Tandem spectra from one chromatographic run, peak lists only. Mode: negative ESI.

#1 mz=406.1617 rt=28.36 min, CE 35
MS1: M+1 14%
**Intense (over 40%)** 128.0043 145.9630 277.1401
**Faint (up to 10%)** 243.1417 258.1342 259.2114 316.2589 361.6855 362.4097 388.1258

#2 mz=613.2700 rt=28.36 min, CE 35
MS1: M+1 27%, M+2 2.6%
**Intense (over 40%)** 245.2081 356.2430
**Moderate (10 to 40%)** 225.1342 237.1625 238.1877 255.1506 259.1775 339.3632 374.1285 450.2538 454.4016 466.4483 484.2632 498.3945 547.2540 565.3196 569.4490 594.2819 595.4431 603.7991
**Faint (up to 10%)** 194.9955 197.2288 241.1526 308.2513 312.1848 367.2056 371.2402 385.2576 396.0908 406.2585 449.4921 522.5023 567.2338 568.3361 582.5523 604.5629

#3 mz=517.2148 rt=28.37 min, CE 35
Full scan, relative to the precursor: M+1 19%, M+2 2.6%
**Intense (over 40%)** 499.3228
**Moderate (10 to 40%)** 388.2411 500.2548
**Faint (up to 10%)** 241.2285 257.1044 370.2461 371.2553 389.2452 481.3273 482.3765

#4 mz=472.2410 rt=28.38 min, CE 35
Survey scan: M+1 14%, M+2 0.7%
**Intense (over 40%)** 343.3358 455.2703
**Moderate (10 to 40%)** 228.1264 325.2084 454.3296
**Faint (up to 10%)** 145.9690 166.0081 209.1082 224.1198 226.1322 229.1360 242.2376 326.1908 339.3071 340.2283 357.3574 411.3861 428.4016 436.3085

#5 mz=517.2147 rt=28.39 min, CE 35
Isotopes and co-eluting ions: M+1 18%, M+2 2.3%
**Intense (over 40%)** 499.3329
**Moderate (10 to 40%)** 500.2544
**Faint (up to 10%)** 239.1883 241.2588 257.1265 370.2281 371.3699 388.2947 389.3511 481.2628

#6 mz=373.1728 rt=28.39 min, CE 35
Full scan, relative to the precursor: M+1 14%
**Intense (over 40%)** 355.2170 356.1897
**Moderate (10 to 40%)** 145.0331 210.0828 224.1428 242.0747
**Faint (up to 10%)** 127.0098 128.0315 227.1761 241.1175 258.2137 337.2774 338.2642

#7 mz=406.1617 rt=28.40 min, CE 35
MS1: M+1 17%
**Intense (over 40%)** 127.9134 145.9515 277.1102
**Moderate (10 to 40%)** 145.0832
**Faint (up to 10%)** 167.0783 259.0257 316.0078 362.3516 370.1532 388.2760

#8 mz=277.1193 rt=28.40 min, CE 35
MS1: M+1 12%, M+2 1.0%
**Intense (over 40%)** 106.9550 113.9227 171.0959
**Moderate (10 to 40%)** 233.2046 259.1885
**Faint (up to 10%)** 98.1270 127.0032 134.0029 146.9935 162.0140 188.0690 216.1079 260.2801

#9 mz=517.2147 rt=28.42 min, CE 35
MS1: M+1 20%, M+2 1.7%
**Intense (over 40%)** 499.3293
**Moderate (10 to 40%)** 388.2845 500.2606
**Faint (up to 10%)** 239.1976 241.1798 257.1914 370.2634 389.3284 481.3073

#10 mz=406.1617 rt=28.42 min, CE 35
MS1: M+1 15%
**Intense (over 40%)** 127.9281 146.0393 277.2146
**Moderate (10 to 40%)** 144.9925
**Faint (up to 10%)** 167.0749 258.2103 259.1425 260.1989 316.1790 344.3744 346.3719 361.3543 362.2456 370.1496 388.3192

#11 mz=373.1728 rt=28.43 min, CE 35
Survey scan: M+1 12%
**Intense (over 40%)** 355.2206 356.1908
**Moderate (10 to 40%)** 224.1239 242.1342
**Faint (up to 10%)** 128.0455 145.0060 210.1094 227.1443 241.1479 337.2114 338.1718

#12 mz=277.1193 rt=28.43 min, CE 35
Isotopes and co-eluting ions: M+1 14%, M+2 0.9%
**Intense (over 40%)** 106.9087 114.0336 171.0399
**Moderate (10 to 40%)** 233.1141 259.1417
**Faint (up to 10%)** 126.9856 134.0067 147.1056 161.9797 188.1121 216.1180

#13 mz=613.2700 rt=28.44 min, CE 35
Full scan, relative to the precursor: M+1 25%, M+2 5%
**Intense (over 40%)** 245.1633 356.2072
**Moderate (10 to 40%)** 196.9955 225.1146 237.2027 238.0865 255.2136 256.1641 259.0825 374.2496 450.2007 454.3478 466.3019 484.4445 498.2979 547.2106 568.3286 569.3762 582.1492 595.3148
**Faint (up to 10%)** 195.1317 198.0489 312.2062 362.3314 385.2748 406.2100 422.3091 462.9905 502.2918 522.6530 551.3011 555.6796 566.3590 567.2690 572.4570 603.9274

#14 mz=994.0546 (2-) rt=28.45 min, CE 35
**Intense (over 40%)** 936.8900
**Moderate (10 to 40%)** 735.1859 867.7418 937.7692 973.3737 976.6456 977.4001 1515.8069 1516.7268
**Faint (up to 10%)** 339.3723 454.2899 517.5552 677.5753 726.0494 744.5439 810.0919 915.9703 928.0563 928.9664 954.6740 963.4236 964.3330 974.2302 976.0303 978.5326 985.3335 1355.8600 1356.8016 1452.8502 1453.7240 1470.7889 1471.7430 1472.7671 1517.9432 1856.9615 1857.9661

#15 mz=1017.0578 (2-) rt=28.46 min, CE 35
**Intense (over 40%)** 973.5565
**Moderate (10 to 40%)** 458.3435 800.3733 818.4712 844.2397 852.8187 929.4264 939.9933 999.2849 999.9261 1000.5470 1994.7384
**Faint (up to 10%)** 403.4324 487.9572 493.4780 516.3409 694.7140 870.9530 888.6169 889.7361 891.3998 951.1781 953.4526 955.4905 957.6570 966.3042 1008.0846 1124.5493 1365.7163 1453.9288 1900.6223 1912.4525 1942.6124 1978.6888 1979.9489 1994.0657

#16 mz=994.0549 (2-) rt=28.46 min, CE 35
**Intense (over 40%)** 936.8164
**Moderate (10 to 40%)** 735.1996 973.0813 973.7202 976.7537 1515.7949
**Faint (up to 10%)** 339.2410 454.2834 517.3922 677.6057 697.4728 726.1467 744.5649 803.4192 810.2313 858.5668 867.5054 868.2197 872.5197 916.0424 916.6968 928.1196 954.8256 964.0956 964.7588 978.6350 1355.7909 1356.8331 1452.7438 1453.8036 1470.7311 1471.8390 1498.7806 1516.7909 1857.0115 1873.7908

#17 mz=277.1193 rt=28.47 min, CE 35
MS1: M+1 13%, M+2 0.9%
**Intense (over 40%)** 106.9504 113.9365 171.0031
**Moderate (10 to 40%)** 233.1382 259.1879
**Faint (up to 10%)** 126.9639 134.0441 147.0478 161.9903 188.1372 216.1036 260.1170

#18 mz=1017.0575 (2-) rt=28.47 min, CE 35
**Intense (over 40%)** 1982.4475
**Moderate (10 to 40%)** 582.4462 697.9649 831.0367 844.6089 887.5865 972.4106 973.6290 998.3835 999.2938
**Faint (up to 10%)** 397.2938 583.1791 659.4413 713.4080 726.6249 733.7736 773.7907 800.4913 812.1222 878.4882 888.4817 892.7812 902.1572 904.9037 920.1798 952.9158 955.6532 959.1372 1007.7975 1410.3011 1488.9462 1600.6539 1784.8884 1932.3806 1973.0848 1975.2377

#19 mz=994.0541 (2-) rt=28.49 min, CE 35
**Intense (over 40%)** 936.8888
**Moderate (10 to 40%)** 735.2195 937.7161 973.3829 976.7183 1515.8014
**Faint (up to 10%)** 339.3290 454.2963 677.5760 726.1394 744.5034 794.9661 810.3193 858.6550 867.5822 868.3610 915.9270 927.9624 928.7886 963.9329 964.6465 974.2255 977.5874 985.1912 1177.7095 1355.7164 1356.7968 1452.7456 1453.7723 1470.7723 1471.7587 1472.6383 1516.8961 1517.8632 1857.9832 1874.0160

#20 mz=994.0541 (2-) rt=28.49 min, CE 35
**Intense (over 40%)** 936.7576
**Moderate (10 to 40%)** 735.0312 867.6278 973.0674 973.7078 976.7695 1515.8816
**Faint (up to 10%)** 339.2499 454.2679 472.4065 517.4261 677.4661 678.1124 726.1715 735.6645 744.5577 746.0712 810.0311 858.6807 915.8461 927.9711 928.7725 963.9856 964.6139 978.4067 1355.7750 1356.8217 1452.7972 1453.7589 1470.8486 1471.8035 1472.9767 1473.7928 1498.8711 1516.9507 1856.8773

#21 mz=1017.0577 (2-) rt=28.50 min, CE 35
**Intense (over 40%)** 1892.4484 1959.6326 1972.1842
**Moderate (10 to 40%)** 737.0011 833.6100 888.5016 929.5698 973.3574 987.3459 1000.6885 1616.2582 1748.7668 1900.8812 1921.7512 1937.0031 1946.8502 1948.6995 1966.0681 1980.7639 1989.9426
**Faint (up to 10%)** 1986.2625

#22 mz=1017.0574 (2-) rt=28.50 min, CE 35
**Intense (over 40%)** 1996.7795
**Faint (up to 10%)** 451.0419 755.3329 871.0835 887.7241 954.4126 973.5291 987.8126 994.0471 995.5780 1000.2043 1961.8651 1984.4534 1986.8435

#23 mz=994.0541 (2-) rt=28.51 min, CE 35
**Intense (over 40%)** 936.9265
**Moderate (10 to 40%)** 735.2150 937.7413 973.0603 973.8550 977.3038 1515.8203
**Faint (up to 10%)** 339.2162 454.3615 517.4013 677.4788 678.1429 697.5693 726.0443 736.1748 810.4117 858.7196 867.8044 915.8616 916.6659 928.1682 929.1487 954.8914 964.2332 976.4978 978.4934 985.3595 1355.7113 1356.7308 1452.7708 1453.7460 1470.7657 1471.8126 1472.8513 1516.8212 1517.8007

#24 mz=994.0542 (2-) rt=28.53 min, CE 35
**Intense (over 40%)** 936.8276
**Moderate (10 to 40%)** 734.9832 735.7020 973.3059 976.3726 1515.8556
**Faint (up to 10%)** 339.3234 454.2918 677.5401 678.1910 726.1716 744.5552 810.2841 858.6709 867.6719 915.9218 916.6898 927.9919 928.7277 937.7174 963.9668 964.8542 974.2100 977.2948 985.5448 1177.6257 1355.8185 1356.7467 1452.8287 1453.7933 1470.7518 1471.8197 1472.9597 1498.8673 1516.8235 1874.1991

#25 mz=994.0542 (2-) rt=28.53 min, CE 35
**Intense (over 40%)** 936.7520
**Moderate (10 to 40%)** 735.1417 973.0179 976.4451 1355.7679 1515.7483
**Faint (up to 10%)** 339.2598 454.2784 517.4050 677.4275 678.1310 697.4891 726.1853 744.5901 803.5549 810.2334 830.6262 858.8485 867.4946 868.1910 880.6188 906.6033 915.9319 928.2302 964.0371 973.6741 977.1035 978.0847 1177.7939 1356.8047 1452.7573 1453.8750 1470.7612 1471.8357 1516.8239 1856.9568

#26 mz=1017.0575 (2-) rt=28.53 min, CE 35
**Intense (over 40%)** 809.7090 929.5002 973.5566 1000.1533 1972.8860
**Moderate (10 to 40%)** 396.4579 479.2633 487.4975 522.4846 554.5676 613.6241 675.4890 768.5281 819.9559 855.7217 878.9181 888.5917 889.5302 893.3933 937.5179 953.4885 968.7134 1291.7896 1579.8036 1908.8912 1929.0461 1935.2714 1939.8219 1946.0577 1957.0970 1976.8141 1988.3278
**Faint (up to 10%)** 1813.9733 1950.5646 1982.5477

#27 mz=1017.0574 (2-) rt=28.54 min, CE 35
**Intense (over 40%)** 1985.1198
**Faint (up to 10%)** 1960.1744

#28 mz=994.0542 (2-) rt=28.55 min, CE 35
**Intense (over 40%)** 936.8777
**Moderate (10 to 40%)** 735.2733 937.7382 973.4574 977.3157 1515.8638 1516.8983
**Faint (up to 10%)** 339.2374 454.3259 517.3987 677.7305 726.3160 736.0483 744.4929 810.5286 858.9286 867.5886 868.3489 915.9070 927.9075 928.8544 964.3711 974.2004 976.4130 985.0814 985.8473 1177.7898 1355.7686 1356.7247 1452.7347 1453.8307 1470.7931 1471.8616 1472.8798 1473.9911 1517.8151

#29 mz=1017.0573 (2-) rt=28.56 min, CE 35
**Intense (over 40%)** 973.4469 974.6158 999.6813 1969.4938 1983.6570
**Moderate (10 to 40%)** 339.3490 403.4742 640.7880 659.3450 867.5330 888.4662 891.8583 939.4532 966.9515 972.8416 996.7181 1003.5076
**Faint (up to 10%)** 633.6527 725.0417 782.3586 798.5540 834.5284 844.5414 870.7252 871.9423 891.2009 929.7721 930.4698 937.7167 956.7460 987.4076 1000.7317 1108.7368 1754.0222 1802.3861 1929.1996

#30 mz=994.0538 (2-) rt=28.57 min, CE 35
**Intense (over 40%)** 936.8634
**Moderate (10 to 40%)** 735.2325 928.3402 937.7396 973.3590 974.2466 1515.8627
**Faint (up to 10%)** 339.3955 454.2068 517.4925 677.6290 697.4159 726.3969 736.0545 803.9263 810.0675 810.9066 858.8323 867.7229 915.9062 964.3817 976.5425 977.3746 978.4470 985.2645 986.0874 1355.8026 1356.7871 1452.8804 1453.8153 1454.8480 1470.7421 1471.9608 1472.9572 1516.8021 1967.7506

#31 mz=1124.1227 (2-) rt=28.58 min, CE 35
**Intense (over 40%)** 1026.2643 1075.1072 1982.9143
**Moderate (10 to 40%)** 651.4348 711.2175 801.6238 866.6230 897.4456 926.5970 956.9052 988.5404 995.6285 1080.5266 1094.7625 1105.8849 1106.7599 1934.1683 1936.4786 1957.8035 1964.8937 1969.9703 1971.9261
**Faint (up to 10%)** 315.7210 396.3882 630.4430 684.2390 742.4612 838.4567 871.4193 939.2017 994.1415 1079.4043 1950.9612 1960.4327 1962.9012 1978.6466

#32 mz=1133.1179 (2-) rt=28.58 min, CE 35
**Intense (over 40%)** 711.6533 818.5297 1903.2487
**Moderate (10 to 40%)** 469.0367 888.2101 906.5209 994.0951 1001.0076 1027.2820 1035.5576 1054.3430 1071.2565 1097.9360 1113.2031 1115.6179 1116.7120 1893.6703 1985.1770 1986.8986
**Faint (up to 10%)** 975.5231 1088.3038 1098.9873 1878.4275 1963.3871 1977.2030 1997.4698

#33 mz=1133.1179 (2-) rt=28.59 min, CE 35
**Intense (over 40%)** 994.6646 1103.8832
**Moderate (10 to 40%)** 758.4324 833.3470 939.5026 1001.8645 1035.1948 1043.6660 1055.2212 1056.5679 1069.7799 1088.8988 1091.8538 1927.2952 1982.7737 1993.2614 1996.8639 1999.3966
**Faint (up to 10%)** 522.2801 601.4042 906.3541 960.5961 981.7257 1015.9683 1115.6982 1116.5321 1754.3430 1904.8082 1951.2472 1960.0125 1967.2777 1983.6677 1990.2635

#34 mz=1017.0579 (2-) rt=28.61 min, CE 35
**Intense (over 40%)** 1999.0037
**Moderate (10 to 40%)** 973.4373 999.7546 1977.2455
**Faint (up to 10%)** 396.4275 421.3396 431.6249 582.5576 659.5328 745.7396 805.4106 822.5591 824.9226 844.1960 876.4192 888.5450 906.6136 920.4799 929.5414 987.7000 1000.5153 1951.5507 1962.3489 1972.5800 1976.0100 1990.2999 1998.2740

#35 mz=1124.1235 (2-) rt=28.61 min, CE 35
**Intense (over 40%)** 879.3684 1026.4635 1075.1599 1079.5482 1106.1542 1886.6976
**Moderate (10 to 40%)** 828.6477 863.8762 897.3092 1020.1980 1030.1550 1037.9019 1044.8691 1094.6642 1107.0422 1964.8744 1989.5769 1990.4664
**Faint (up to 10%)** 428.3031 666.1486 721.8934 797.5608 1088.4406 1240.4296 1726.1760 1753.6715 1832.6627 1834.8287 1835.9984 1865.4127 1884.7462 1966.9930 1969.9905

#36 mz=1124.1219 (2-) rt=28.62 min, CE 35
**Intense (over 40%)** 1990.7826
**Moderate (10 to 40%)** 836.2166 928.4626 992.6650 994.6301 1030.4812 1075.8630 1106.3715
**Faint (up to 10%)** 567.5990 586.8546 636.2263 669.5009 706.4939 745.7305 791.4261 800.5458 827.8843 838.7581 842.8711 846.5411 859.3593 871.5400 891.6383 944.5417 967.8345 997.5073 1004.8226 1009.6583 1020.5897 1026.5532 1027.5243 1076.6036 1080.5719 1909.3602 1961.2582 1979.2906

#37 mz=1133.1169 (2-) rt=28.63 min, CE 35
**Intense (over 40%)** 994.6035
**Moderate (10 to 40%)** 820.6299 855.5779 988.3655 1035.4226 1112.8867 1115.7551 1116.4988 1897.1849 1993.7975
**Faint (up to 10%)** 755.7925 889.7667 904.3422 957.3136 983.5231 987.2000 1052.5996 1071.4783 1777.6697 1837.7850 1957.1809 1967.3513 1981.7694 1989.9127 1998.0243 1999.0764

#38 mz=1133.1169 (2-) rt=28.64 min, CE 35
**Intense (over 40%)** 842.3907 951.5627 994.1663 1115.4901
**Moderate (10 to 40%)** 840.6453 906.4114 960.5570 964.8601 968.4263 987.3370 995.8384 1020.9082 1035.5919 1053.3525 1071.7288 1113.4353 1793.5995 1876.3234 1906.8043 1929.9244 1939.2355 1952.3866 1974.7723 1993.4758
**Faint (up to 10%)** 676.4091 854.9213 871.6162 876.7057 1116.3124 1665.7443 1834.7845 1948.9880 1950.6281 1961.8069 1971.9142 1999.6622

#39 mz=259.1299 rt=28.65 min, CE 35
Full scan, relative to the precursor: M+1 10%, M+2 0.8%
**Intense (over 40%)** 241.1018
**Faint (up to 10%)** 127.9572 130.0110

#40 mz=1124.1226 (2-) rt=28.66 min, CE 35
**Intense (over 40%)** 844.1282 883.4008 994.1239 1080.5907 1102.0510 1103.1173 1942.5178
**Moderate (10 to 40%)** 651.1531 800.4401 810.3700 835.4404 867.6752 881.5587 964.8218 1009.4771 1026.4771 1057.3058 1060.8882 1079.6938 1088.0765 1105.8934 1106.7725 1874.8298 1917.8220 1990.4432 1996.8885 1999.7245
**Faint (up to 10%)** 749.5357 829.7202 842.3275 865.2279 962.4625 978.6885 1081.3474 1974.8822 1993.9159

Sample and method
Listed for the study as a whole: food metagenome, blank sample
Instrument: LTQ-FT (Thermo Fisher Scientific)
Sample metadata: organism: food metagenome; food: Cheeses (processed)
Dataset: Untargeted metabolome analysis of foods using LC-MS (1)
